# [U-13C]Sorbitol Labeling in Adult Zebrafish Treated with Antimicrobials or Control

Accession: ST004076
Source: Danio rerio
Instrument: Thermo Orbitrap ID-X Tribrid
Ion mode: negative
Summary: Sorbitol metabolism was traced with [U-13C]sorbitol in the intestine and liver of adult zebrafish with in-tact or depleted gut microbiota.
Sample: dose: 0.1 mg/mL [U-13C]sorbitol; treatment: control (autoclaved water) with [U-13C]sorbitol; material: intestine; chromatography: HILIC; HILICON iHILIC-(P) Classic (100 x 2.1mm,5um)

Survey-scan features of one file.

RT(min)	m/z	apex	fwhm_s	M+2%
9.33	254.016	1.2e5	9	1
9.33	404.105	2.1e4	8	-
9.33	402.134	8.5e3	11	-
9.33	228.993	5.2e3	11	-
9.34	101.024	1.8e4	14	-
9.34	99.009	6.7e3	6	-
9.36	226.996	2.3e4	9	-
9.36	147.946	1.0e4	24	-
9.36	377.086	8.7e3	9	-
9.36	127.015	5.2e3	41	-
9.37	182.989	9.7e4	33	-
9.37	127.897	1.0e4	21	-
9.38	302.136	2.5e4	9	-
9.38	201.025	6.6e3	42	-
9.39	73.030	3.3e4	20	-
9.39	141.020	1.1e4	17	-
9.39	132.868	7.5e3	24	-
9.39	82.041	4.3e3	9	-
9.39	143.107	4.1e3	41	-
9.40	89.025	1.4e5	5	-
9.41	146.966	4.1e4	17	-
9.41	106.041	7.7e3	10	-
9.42	68.996	4.1e4	36	-
9.42	162.982	3.8e4	50	-
9.42	112.052	1.0e4	75	-
9.42	146.025	4.8e3	49	-
9.44	88.004	5.5e3	43	-
9.45	123.902	1.2e5	10	-
9.45	73.030	2.4e4	2	-
9.46	89.024	1.3e5	3	-
9.46	101.061	5.3e3	40	-
9.46	141.013	3.9e3	2	-
9.47	174.092	8.0e3	6	-
9.47	134.866	4.9e3	12	-
9.47	76.970	4.4e3	27	-
9.48	116.935	6.4e3	6	-
9.48	259.065	5.3e3	8	-
9.49	237.084	2.1e4	7	-
9.49	120.038	1.8e4	6	-
9.50	195.051	5.0e4	7	-
9.50	349.184	8.9e3	7	-
9.50	371.166	4.1e3	7	-
9.51	89.024	1.3e5	2	-
9.52	129.019	2.6e4	24	-
9.52	256.091	1.0e4	9	-
9.52	210.065	6.5e3	7	-
9.54	94.981	4.4e4	4	-
9.54	215.032	1.6e4	8	-
9.54	141.019	1.5e4	3	-
9.54	131.085	4.4e3	2	-
9.55	96.970	1.2e4	20	-
9.55	201.026	4.0e3	10	-
9.56	85.029	5.5e3	27	-
9.57	89.024	1.3e5	7	-
9.57	94.981	5.0e4	4	-
9.57	217.029	4.4e3	9	-
9.58	240.080	2.0e4	8	-
9.58	78.959	5.2e3	2	-
9.58	296.051	4.8e3	7	-
9.60	242.051	1.3e4	9	-
9.61	117.019	6.0e4	10	-
9.61	217.003	4.6e4	37	-
9.61	78.959	5.4e3	13	-
9.61	124.040	4.4e3	34	-
9.62	156.991	2.6e4	55	-
9.62	75.009	7.9e3	42	-
9.63	89.024	1.3e5	12	-
9.63	118.993	1.0e4	10	-
9.64	267.072	1.4e4	10	-
9.65	135.030	6.1e3	13	-
9.66	125.900	4.8e4	9	-
9.66	159.030	1.2e4	10	-
9.67	89.024	1.2e5	4	-
9.67	115.040	7.1e3	14	-
9.67	78.959	4.3e3	7	-
9.68	103.040	3.9e4	37	-
9.68	248.973	7.2e3	75	-
9.70	118.051	4.4e3	11	-
9.71	249.055	1.4e4	8	-
9.71	693.119	9.0e3	7	-
9.71	158.046	4.6e3	8	-
9.72	368.038	7.1e3	11	-
9.72	86.515	4.0e3	9	-
9.73	94.981	3.5e4	5	-
9.73	347.054	1.5e4	9	-
9.74	409.051	8.0e3	10	-
9.74	346.041	6.5e3	11	-
9.74	134.047	3.9e3	16	-
9.75	428.059	1.8e4	10	-
9.77	174.957	9.5e4	39	-
9.77	157.123	1.5e4	53	-
9.77	121.029	4.8e3	69	-
9.78	162.982	3.8e4	28	-
9.78	114.936	2.7e4	8	-
9.78	182.012	1.1e4	8	-
9.78	243.009	7.1e3	45	-
9.78	99.006	5.3e3	8	-
9.79	123.902	1.2e5	2	-
9.79	120.039	1.7e4	5	-
9.79	118.992	9.7e3	26	-
9.79	202.079	8.3e3	40	-
9.79	151.043	4.3e3	21	-
9.80	125.900	5.7e4	8	-
9.80	116.935	5.3e3	7	-
9.81	147.030	4.3e4	26	-
9.81	653.139	4.2e3	6	-
9.81	132.066	4.1e3	9	-
9.82	75.009	5.1e3	4	-
9.83	89.024	1.2e5	4	-
9.83	88.041	7.1e3	3	-
9.83	248.975	4.5e3	4	-
9.84	286.060	2.2e4	8	-
9.85	114.937	1.7e4	3	-
9.85	283.264	1.1e4	48	-
9.85	572.080	5.3e3	8	-
9.85	152.002	4.0e3	9	-
9.86	255.233	2.5e4	44	-
9.87	128.035	1.3e4	15	-
9.87	306.058	4.4e3	4	-
9.88	328.059	6.8e4	8	-
9.88	272.088	2.0e4	7	-
9.88	191.019	1.6e4	15	-
9.88	180.030	1.2e4	14	-
9.88	209.030	5.4e3	17	-
9.88	116.035	5.2e3	9	-
9.88	159.066	4.3e3	9	-
9.88	309.083	3.9e3	6	-
9.89	613.161	2.4e4	7	8
9.89	87.009	1.2e4	7	-
9.89	76.520	1.2e4	8	-
9.89	143.035	1.0e4	29	-
9.89	115.040	6.1e3	12	-
9.89	288.067	4.4e3	5	-
9.90	270.101	6.3e3	45	-
9.90	327.103	4.1e3	5	-
9.90	293.176	1.5e4	33	-
9.90	145.050	1.3e4	9	-
9.90	631.177	6.7e3	6	-
9.90	387.089	5.6e3	7	-
9.91	264.054	2.3e4	5	-
9.91	76.519	8.5e3	9	-
9.91	329.062	6.5e3	7	-
9.91	101.025	6.0e3	4	-
9.91	102.057	5.8e3	4	-
9.91	173.424	4.4e3	3	-
9.92	290.070	9.3e3	7	-
9.92	288.065	6.5e3	7	-
9.92	87.009	5.4e3	3	-
9.92	256.236	4.5e3	47	-
9.93	306.085	5.2e4	3	-
9.93	369.072	3.9e3	8	-
9.94	306.096	9.3e3	6	-
9.94	324.102	6.0e3	8	-
9.94	307.089	5.9e3	10	-
9.95	306.088	3.6e4	4	-
9.95	306.092	1.5e4	9	-
9.95	321.087	6.8e3	16	-
9.95	116.072	6.3e3	3	-
9.95	324.108	4.7e3	7	-
9.95	304.061	4.4e3	15	-
9.96	489.143	4.4e4	6	-
9.96	160.911	1.0e4	4	-
9.96	158.912	8.7e3	4	-
9.96	507.160	7.2e3	5	-
9.96	173.423	5.3e3	9	-
9.96	89.025	7.1e4	3	-
9.96	218.035	8.5e3	8	-
9.96	118.993	5.2e3	3	-
9.96	306.098	4.9e3	11	-
9.96	304.063	3.9e3	5	-
9.97	228.064	6.8e3	7	-
9.98	141.020	1.6e4	11	-
9.98	103.041	7.4e3	5	-
9.99	425.147	4.4e4	6	2
9.99	324.083	8.1e3	6	-
9.99	129.038	5.4e3	4	-
10.00	122.985	1.2e4	9	-
10.00	330.116	8.6e3	8	-
10.00	243.077	4.9e3	6	-
10.01	242.068	4.6e3	5	-
10.02	168.048	1.4e4	4	-
10.02	129.039	8.9e3	8	-
10.02	324.085	4.6e3	6	-
10.02	173.424	4.3e3	12	-
10.03	329.113	1.4e5	6	-
10.03	242.074	1.5e4	5	-
10.03	83.025	4.6e3	7	-
10.03	242.090	1.0e4	4	-
10.03	78.960	8.5e3	2	-
10.03	242.092	5.9e3	6	-
10.03	293.099	5.4e3	7	-
10.03	78.961	5.0e3	3	-
10.04	242.088	2.4e4	5	-
10.04	662.103	1.4e4	9	-
10.04	68.996	5.7e3	8	-
10.04	101.025	5.4e3	4	-
10.04	268.086	4.5e3	9	-
10.05	228.051	7.6e3	9	-
10.06	476.166	8.6e3	7	-
10.07	228.049	1.4e4	10	-
